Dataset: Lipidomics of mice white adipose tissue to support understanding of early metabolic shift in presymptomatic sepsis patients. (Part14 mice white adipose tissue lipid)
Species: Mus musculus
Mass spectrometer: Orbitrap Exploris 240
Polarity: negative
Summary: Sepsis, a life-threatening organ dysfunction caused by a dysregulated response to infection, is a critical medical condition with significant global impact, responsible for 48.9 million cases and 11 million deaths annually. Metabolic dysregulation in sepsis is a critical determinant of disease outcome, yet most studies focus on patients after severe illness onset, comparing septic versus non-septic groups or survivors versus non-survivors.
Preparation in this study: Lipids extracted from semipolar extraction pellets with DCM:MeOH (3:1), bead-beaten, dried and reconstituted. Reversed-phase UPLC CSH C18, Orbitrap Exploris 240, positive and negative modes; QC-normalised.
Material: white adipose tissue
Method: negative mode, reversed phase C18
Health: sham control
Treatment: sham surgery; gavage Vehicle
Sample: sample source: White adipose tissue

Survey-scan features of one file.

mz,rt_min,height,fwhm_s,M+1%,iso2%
594.122,3.49,4.6e5,4,45,-
814.011,3.49,2.5e5,6,-,-
773.971,3.49,2.4e5,5,-,-
825.042,3.49,2.4e5,4,51,-
641.105,3.49,2.2e5,4,65,61
201.071,3.49,1.9e5,5,-,-
957.262,3.49,1.8e5,5,90,-
729.995,3.49,1.5e5,5,70,-
984.288,3.50,1.6e5,5,63,56
700.020,3.50,1.5e5,5,-,-
719.966,3.50,1.3e5,5,54,99
970.276,3.51,2.0e5,3,71,80
430.090,3.53,2.3e5,3,18,84
785.092,3.55,1.0e6,4,67,49
741.062,3.55,9.9e5,3,63,53
707.076,3.55,9.1e5,3,66,84
797.962,3.55,7.8e5,3,52,37
770.016,3.55,7.3e5,3,71,46
795.964,3.55,6.9e5,3,59,-
717.105,3.55,3.9e5,4,65,56
734.096,3.55,2.4e5,4,62,53
805.991,3.55,2.0e5,3,64,67
207.837,3.57,4.8e5,14,-,-
205.840,3.57,4.8e5,15,-,-
209.834,3.58,1.8e5,26,-,-
700.002,3.59,1.1e6,3,56,69
689.974,3.59,1.0e6,3,57,102
693.969,3.59,4.0e5,3,38,17
710.031,3.59,3.2e5,4,56,43
714.055,3.59,2.7e5,3,54,72
681.942,3.59,2.2e5,3,41,52
703.993,3.59,1.8e5,3,28,-
679.945,3.59,1.8e5,3,40,-
744.048,3.60,3.1e5,4,65,-
736.018,3.60,1.8e5,9,-,-
653.082,3.60,1.5e5,3,65,50
640.036,3.63,6.4e5,4,47,63
650.064,3.63,1.9e5,4,59,30
621.111,3.64,7.6e5,4,50,31
630.007,3.64,5.4e5,7,-,-
632.004,3.64,5.3e5,4,-,-
456.106,3.64,3.5e5,4,27,99
221.889,3.64,1.8e5,13,-,-
219.892,3.64,1.8e5,13,-,-
416.074,3.65,1.3e5,13,-,-
804.014,3.67,1.5e5,5,66,76
215.868,3.70,3.3e5,15,-,-
261.892,3.70,1.7e5,27,-,-
631.008,3.71,2.4e5,3,-,-
341.049,3.71,2.2e5,22,-,-
633.005,3.71,2.0e5,7,-,-
303.939,3.71,1.3e5,20,-,-
746.047,3.72,2.5e5,3,-,-
844.013,3.73,7.8e5,11,-,-
847.011,3.73,7.8e5,10,-,-
869.052,3.74,4.7e5,8,-,-
867.127,3.74,4.0e5,7,73,56
871.046,3.74,3.9e5,6,-,-
849.009,3.74,3.6e5,10,73,-
817.072,3.74,3.2e5,8,-,-
807.044,3.74,2.8e5,8,-,-
880.077,3.74,2.7e5,6,-,-
800.104,3.74,1.6e5,4,-,-
1428.259,3.75,2.4e5,5,-,-
851.123,3.75,2.1e5,6,-,-
754.178,3.76,7.2e5,4,-,-
203.074,3.76,5.3e5,5,-,-
763.157,3.76,5.1e5,4,59,86
841.173,3.76,4.8e5,5,-,-
896.082,3.76,4.7e5,5,54,57
317.071,3.76,3.7e5,4,-,-
773.143,3.76,3.6e5,6,-,-
827.060,3.76,3.6e5,6,-,-
201.071,3.76,3.4e5,4,-,-
834.042,3.76,3.3e5,7,-,-
776.067,3.76,3.3e5,5,-,-
431.104,3.76,3.2e5,4,-,-
773.185,3.76,3.0e5,4,-,-
772.147,3.76,2.8e5,6,-,-
570.846,3.76,2.8e5,5,-,-
842.068,3.76,2.3e5,8,-,-
855.050,3.76,2.0e5,8,-,-
746.167,3.78,8.4e5,6,67,50
783.096,3.78,7.6e5,4,52,43
812.101,3.78,5.6e5,4,60,38
507.121,3.78,5.3e5,5,40,-
433.102,3.78,5.0e5,4,-,-
521.081,3.78,3.8e5,4,-,-
227.493,3.78,3.4e5,5,-,-
826.059,3.78,3.3e5,5,-,-
849.123,3.78,3.2e5,6,-,-
732.067,3.78,2.9e5,5,-,-
844.061,3.78,2.0e5,6,-,-
790.176,3.78,1.8e5,6,-,-
709.169,3.79,5.4e5,5,72,45
445.084,3.79,4.9e5,5,-,-
845.014,3.79,4.7e5,11,-,-
773.068,3.79,4.1e5,6,58,77
1419.267,3.79,3.5e5,5,-,-
886.052,3.79,2.5e5,9,-,-
845.148,3.79,1.8e5,7,-,-
357.013,3.80,6.9e5,4,-,-
816.070,3.80,4.6e5,8,-,-
669.120,3.81,8.6e5,4,-,-
670.121,3.81,6.1e5,3,-,-
868.050,3.81,5.9e5,8,-,-
870.047,3.81,5.4e5,8,-,-
831.044,3.81,5.1e5,10,76,95
671.119,3.81,4.7e5,3,36,-
645.130,3.81,4.6e5,3,-,-
878.077,3.81,4.5e5,7,78,-
1347.244,3.81,3.4e5,6,124,66
843.149,3.81,2.4e5,9,-,-
846.011,3.82,1.1e6,10,-,-
754.075,3.82,1.0e6,5,64,52
848.009,3.82,6.4e5,11,-,-
443.248,3.82,4.8e5,5,-,-
806.043,3.82,3.8e5,10,-,-
646.131,3.82,3.6e5,3,-,-
715.126,3.82,2.5e5,3,-,-
725.121,3.83,1.1e6,4,57,34
736.016,3.83,8.0e5,3,49,36
734.018,3.83,7.1e5,4,58,-
578.141,3.84,3.2e5,5,41,54
559.216,3.84,1.9e5,5,-,-
568.112,3.85,3.2e5,5,-,-
570.109,3.86,2.1e5,5,46,33
755.115,3.89,9.7e5,4,67,47
721.127,3.91,3.2e5,3,61,87
804.014,3.92,2.3e5,5,68,59
748.146,3.92,2.1e5,5,75,56
795.983,3.92,1.6e5,7,57,47
793.985,3.92,1.4e5,9,67,-
256.955,3.95,3.7e5,14,-,-
299.002,3.95,2.1e5,14,-,-
502.137,3.95,1.8e5,10,32,67
263.889,3.95,1.3e5,11,-,-
512.166,3.95,1.3e5,12,27,39
215.868,3.96,4.1e5,35,-,-
217.866,3.96,2.5e5,36,-,-
261.892,3.96,2.1e5,11,-,-
219.845,3.97,6.1e5,12,-,-
783.114,3.97,4.5e5,4,56,44
210.950,3.97,4.4e5,13,-,-
831.093,3.97,4.3e5,5,59,38
850.018,3.97,3.0e5,4,64,78
839.990,3.97,2.8e5,4,66,95
493.242,3.97,2.7e5,12,24,-
719.118,3.97,1.4e5,3,-,-
229.874,3.98,1.6e5,38,-,-
341.049,3.99,2.1e5,12,-,-
571.286,4.00,2.9e5,4,38,-
593.159,4.00,2.3e5,4,-,-
954.523,4.00,1.9e5,3,80,-
595.155,4.00,1.3e5,4,28,-
590.210,4.02,9.3e5,4,31,36
574.147,4.02,6.1e5,5,32,12
944.494,4.02,3.7e5,3,56,78
584.176,4.02,2.8e5,4,36,-
578.186,4.02,1.6e5,4,37,-
600.239,4.02,1.4e5,3,35,-
603.187,4.03,1.3e5,4,34,36
818.447,4.04,5.0e5,3,56,86
828.476,4.04,1.3e5,3,-,-
383.189,4.05,6.2e5,4,-,-
412.192,4.05,5.9e5,5,22,-
743.139,4.05,3.7e5,4,73,53
384.197,4.05,3.5e5,4,19,-
387.097,4.05,3.2e5,9,-,-
447.064,4.05,3.1e5,4,32,25
373.045,4.05,2.5e5,8,-,-
240.059,4.05,1.9e5,9,-,-
203.082,4.05,1.3e5,8,-,-
454.134,4.06,1.2e6,4,23,58
235.926,4.06,5.4e5,22,-,-
821.115,4.06,5.3e5,8,78,86
849.111,4.06,4.4e5,4,62,69
468.187,4.06,4.4e5,4,25,54
402.163,4.06,4.1e5,5,30,27
221.889,4.06,4.1e5,9,-,-
464.163,4.06,3.7e5,3,15,28
504.116,4.06,3.3e5,4,22,56
203.087,4.06,3.3e5,8,-,-
229.920,4.06,3.0e5,32,-,-
474.192,4.06,2.7e5,4,30,-
320.886,4.06,2.7e5,5,-,-
225.897,4.06,2.3e5,35,-,-
297.153,4.06,2.3e5,11,19,-
692.400,4.06,2.2e5,4,-,-
495.221,4.06,2.2e5,5,-,-
445.239,4.06,2.1e5,5,-,-
650.458,4.06,2.0e5,4,47,-
428.187,4.06,1.7e5,4,-,-
478.215,4.06,1.6e5,3,-,-
458.128,4.06,1.5e5,3,-,-
223.886,4.06,1.5e5,9,-,-
265.148,4.06,1.5e5,9,-,-
514.146,4.06,1.4e5,3,-,-
604.150,4.06,1.4e5,3,-,-
666.453,4.06,1.4e5,4,-,-
